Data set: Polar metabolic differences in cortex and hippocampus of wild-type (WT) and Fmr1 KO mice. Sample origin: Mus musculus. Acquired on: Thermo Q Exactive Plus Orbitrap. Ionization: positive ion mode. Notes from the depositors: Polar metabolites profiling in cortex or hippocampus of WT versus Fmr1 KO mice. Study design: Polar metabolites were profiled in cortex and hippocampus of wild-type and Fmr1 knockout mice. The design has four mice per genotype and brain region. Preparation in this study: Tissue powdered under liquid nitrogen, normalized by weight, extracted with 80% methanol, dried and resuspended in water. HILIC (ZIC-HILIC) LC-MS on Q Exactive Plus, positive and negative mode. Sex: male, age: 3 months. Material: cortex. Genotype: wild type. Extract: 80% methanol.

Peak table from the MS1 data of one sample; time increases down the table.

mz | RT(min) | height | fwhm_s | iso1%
348.169 | 5.90 | 1.3e5 | 16 | -
327.166 | 5.90 | 8.9e4 | 11 | -
102.055 | 5.93 | 5.1e5 | 24 | -
258.108 | 5.93 | 3.2e5 | 19 | -
789.571 | 5.93 | 2.2e5 | 14 | -
188.067 | 5.93 | 2.0e5 | 11 | -
81.045 | 5.93 | 1.4e5 | 27 | -
151.058 | 5.93 | 1.4e5 | 20 | -
789.516 | 5.93 | 1.3e5 | 10 | -
126.066 | 5.95 | 5.5e5 | 20 | -
159.092 | 5.95 | 3.6e5 | 19 | -
789.413 | 5.95 | 2.8e5 | 27 | -
479.149 | 5.95 | 2.6e5 | 22 | -
625.329 | 5.95 | 2.0e5 | 29 | -
118.065 | 5.97 | 4.4e5 | 22 | -
681.859 | 5.97 | 4.2e5 | 16 | -
85.048 | 5.97 | 9.7e4 | 37 | -
146.060 | 6.00 | 6.6e5 | 19 | -
115.123 | 6.00 | 4.9e5 | 168 | -
96.081 | 6.00 | 3.5e5 | 174 | -
682.132 | 6.00 | 2.9e5 | 23 | -
87.092 | 6.00 | 2.6e5 | 32 | -
682.176 | 6.00 | 2.5e5 | 7 | -
124.059 | 6.00 | 1.9e5 | 137 | -
143.082 | 6.00 | 1.9e5 | 22 | -
833.435 | 6.00 | 1.7e5 | 10 | -
542.329 | 6.00 | 1.4e5 | 26 | -
167.154 | 6.00 | 8.0e4 | 9 | -
256.263 | 6.00 | 6.8e4 | 26 | -
100.112 | 6.02 | 6.5e5 | 207 | -
136.062 | 6.02 | 6.5e5 | 7 | -
172.112 | 6.02 | 4.9e5 | 9 | -
194.118 | 6.02 | 4.8e5 | 68 | -
156.042 | 6.02 | 4.7e5 | 7 | -
183.186 | 6.02 | 3.6e5 | 10 | -
144.081 | 6.02 | 3.5e5 | 19 | -
97.076 | 6.02 | 3.3e5 | 7 | -
194.085 | 6.02 | 3.1e5 | 92 | -
652.560 | 6.02 | 2.8e5 | 12 | -
94.066 | 6.02 | 2.6e5 | 13 | -
83.061 | 6.02 | 2.6e5 | 26 | -
625.287 | 6.02 | 2.5e5 | 10 | -
184.181 | 6.02 | 2.3e5 | 62 | -
200.184 | 6.02 | 1.9e5 | 84 | -
170.060 | 6.02 | 1.6e5 | 20 | -
125.108 | 6.02 | 1.4e5 | 13 | -
176.011 | 6.02 | 1.4e5 | 12 | -
110.060 | 6.02 | 1.1e5 | 29 | -
169.134 | 6.02 | 1.0e5 | 6 | -
116.107 | 6.02 | 1.0e5 | 46 | -
125.071 | 6.02 | 1.0e5 | 42 | -
279.093 | 6.05 | 6.4e5 | 7 | -
243.185 | 6.05 | 3.0e5 | 12 | -
127.016 | 6.05 | 3.0e5 | 107 | -
682.086 | 6.05 | 2.9e5 | 14 | -
234.145 | 6.05 | 2.6e5 | 22 | -
714.470 | 6.05 | 2.3e5 | 30 | -
132.081 | 6.05 | 2.0e5 | 20 | -
227.043 | 6.05 | 1.7e5 | 19 | -
714.614 | 6.05 | 1.6e5 | 14 | -
193.134 | 6.05 | 1.1e5 | 56 | -
286.958 | 6.05 | 7.9e4 | 38 | -
129.066 | 6.07 | 6.8e5 | 24 | -
171.076 | 6.07 | 5.5e5 | 26 | -
534.155 | 6.07 | 4.2e5 | 10 | -
322.187 | 6.07 | 2.6e5 | 20 | -
162.022 | 6.07 | 2.3e5 | 30 | -
227.079 | 6.07 | 1.9e5 | 13 | -
182.165 | 6.07 | 1.8e5 | 171 | -
98.097 | 6.07 | 1.7e5 | 168 | -
843.460 | 6.07 | 1.2e5 | 40 | 121
194.102 | 6.07 | 9.0e4 | 43 | -
101.071 | 6.07 | 8.2e4 | 33 | -
373.321 | 6.07 | 7.9e4 | 58 | -
119.086 | 6.09 | 5.9e5 | 46 | -
184.060 | 6.09 | 4.6e5 | 37 | -
294.181 | 6.09 | 3.3e5 | 27 | -
276.196 | 6.09 | 3.0e5 | 121 | -
147.076 | 6.09 | 2.8e5 | 23 | -
652.211 | 6.09 | 2.6e5 | 32 | -
714.519 | 6.09 | 2.5e5 | 16 | -
681.676 | 6.09 | 1.6e5 | 10 | -
178.086 | 6.09 | 1.3e5 | 6 | -
156.066 | 6.09 | 1.3e5 | 25 | -
214.099 | 6.09 | 1.3e5 | 68 | -
161.092 | 6.09 | 1.1e5 | 27 | -
246.079 | 6.09 | 9.9e4 | 20 | -
230.102 | 6.09 | 9.8e4 | 22 | -
714.375 | 6.12 | 6.6e5 | 9 | -
179.048 | 6.12 | 6.4e5 | 27 | -
652.300 | 6.12 | 5.0e5 | 29 | -
681.950 | 6.12 | 4.8e5 | 19 | -
166.086 | 6.12 | 3.4e5 | 27 | -
683.903 | 6.12 | 1.5e5 | 12 | -
750.191 | 6.12 | 1.3e5 | 10 | -
131.162 | 6.12 | 1.3e5 | 75 | -
246.108 | 6.12 | 1.1e5 | 14 | -
714.328 | 6.14 | 3.5e5 | 29 | -
176.038 | 6.14 | 1.1e5 | 20 | -
652.343 | 6.17 | 4.9e5 | 52 | -
367.143 | 6.17 | 3.4e5 | 25 | -
652.475 | 6.17 | 2.9e5 | 24 | -
246.164 | 6.17 | 1.9e5 | 26 | -
112.046 | 6.19 | 1.7e5 | 9 | -
119.016 | 6.19 | 1.6e5 | 13 | -
778.345 | 6.19 | 1.5e5 | 6 | -
778.406 | 6.19 | 1.4e5 | 12 | -
239.139 | 6.22 | 5.1e5 | 79 | 13
625.163 | 6.22 | 4.6e5 | 17 | -
148.060 | 6.22 | 3.1e5 | 23 | -
112.047 | 6.22 | 2.3e5 | 7 | -
106.050 | 6.22 | 2.1e5 | 19 | -
199.063 | 6.22 | 2.0e5 | 20 | -
600.078 | 6.22 | 1.8e5 | 10 | -
205.082 | 6.22 | 1.8e5 | 22 | -
232.118 | 6.22 | 1.6e5 | 32 | -
714.185 | 6.22 | 1.5e5 | 13 | -
284.160 | 6.22 | 1.1e5 | 25 | -
227.064 | 6.22 | 9.7e4 | 16 | -
357.151 | 6.22 | 9.4e4 | 19 | -
89.060 | 6.22 | 8.3e4 | 38 | -
150.077 | 6.24 | 5.8e5 | 20 | -
600.277 | 6.24 | 3.3e5 | 14 | -
652.518 | 6.24 | 2.9e5 | 13 | -
509.160 | 6.24 | 1.5e5 | 17 | -
789.519 | 6.24 | 1.4e5 | 13 | -
171.138 | 6.24 | 1.3e5 | 59 | -
267.155 | 6.24 | 1.2e5 | 29 | -
128.107 | 6.24 | 9.4e4 | 32 | -
428.275 | 6.24 | 8.4e4 | 22 | -
91.030 | 6.24 | 8.2e4 | 48 | -
205.118 | 6.26 | 3.1e5 | 26 | -
95.024 | 6.26 | 3.1e5 | 22 | -
681.723 | 6.26 | 1.9e5 | 10 | -
185.165 | 6.26 | 1.3e5 | 35 | -
231.000 | 6.26 | 1.3e5 | 32 | -
245.090 | 6.26 | 1.3e5 | 14 | -
356.999 | 6.26 | 1.2e5 | 12 | -
218.114 | 6.26 | 1.2e5 | 25 | -
261.181 | 6.26 | 8.0e4 | 20 | -
455.180 | 6.29 | 3.5e5 | 22 | -
284.197 | 6.29 | 2.2e5 | 32 | -
348.068 | 6.29 | 1.4e5 | 32 | -
204.134 | 6.29 | 1.1e5 | 12 | -
113.048 | 6.31 | 3.9e5 | 19 | -
295.129 | 6.31 | 1.2e5 | 19 | -
212.084 | 6.31 | 9.9e4 | 26 | -
213.160 | 6.31 | 9.2e4 | 12 | -
147.065 | 6.31 | 7.5e4 | 19 | -
316.284 | 6.31 | 5.9e4 | 19 | -
232.094 | 6.34 | 2.9e5 | 19 | -
134.081 | 6.34 | 1.3e5 | 23 | -
430.122 | 6.34 | 1.3e5 | 12 | -
120.066 | 6.34 | 1.0e5 | 23 | -
272.999 | 6.34 | 7.6e4 | 6 | -
90.055 | 6.34 | 7.4e4 | 26 | -
188.128 | 6.36 | 5.2e5 | 22 | -
265.014 | 6.36 | 2.5e5 | 16 | -
112.055 | 6.36 | 2.2e5 | 17 | -
789.465 | 6.36 | 1.5e5 | 14 | -
191.103 | 6.36 | 1.5e5 | 26 | -
833.102 | 6.36 | 1.1e5 | 9 | -
133.101 | 6.36 | 6.7e4 | 16 | -
119.086 | 6.38 | 5.9e5 | 46 | -
111.056 | 6.38 | 5.1e5 | 19 | -
652.431 | 6.38 | 3.5e5 | 6 | -
170.970 | 6.38 | 3.1e5 | 20 | -
160.060 | 6.38 | 2.2e5 | 17 | -
261.144 | 6.38 | 1.9e5 | 22 | -
352.123 | 6.38 | 1.4e5 | 22 | -
600.357 | 6.38 | 1.2e5 | 23 | -
286.996 | 6.38 | 1.2e5 | 23 | -
213.094 | 6.38 | 1.1e5 | 40 | -
186.944 | 6.38 | 7.5e4 | 13 | -
652.474 | 6.41 | 2.9e5 | 13 | -
162.112 | 6.41 | 6.8e4 | 20 | -
374.106 | 6.41 | 6.1e4 | 12 | -
206.102 | 6.43 | 7.1e5 | 23 | -
187.108 | 6.43 | 4.2e5 | 27 | -
222.097 | 6.43 | 4.0e5 | 36 | -
253.082 | 6.43 | 4.0e5 | 23 | -
188.092 | 6.43 | 1.3e5 | 20 | -
304.115 | 6.43 | 1.1e5 | 14 | -
334.113 | 6.43 | 1.0e5 | 14 | -
159.149 | 6.43 | 8.4e4 | 14 | -
209.056 | 6.43 | 8.2e4 | 7 | -
83.086 | 6.43 | 6.7e4 | 12 | -
229.118 | 6.43 | 5.9e4 | 9 | -
74.024 | 6.46 | 2.7e5 | 17 | -
194.048 | 6.46 | 2.3e5 | 38 | -
196.097 | 6.46 | 1.1e5 | 17 | -
316.103 | 6.46 | 9.0e4 | 19 | -
146.027 | 6.46 | 8.0e4 | 13 | -
182.048 | 6.46 | 7.6e4 | 10 | -
600.236 | 6.48 | 1.2e5 | 27 | -
245.077 | 6.48 | 9.9e4 | 12 | -
428.261 | 6.48 | 8.5e4 | 9 | -
216.123 | 6.48 | 6.4e4 | 10 | -
288.203 | 6.50 | 6.6e5 | 27 | 14
260.197 | 6.50 | 5.9e5 | 19 | -
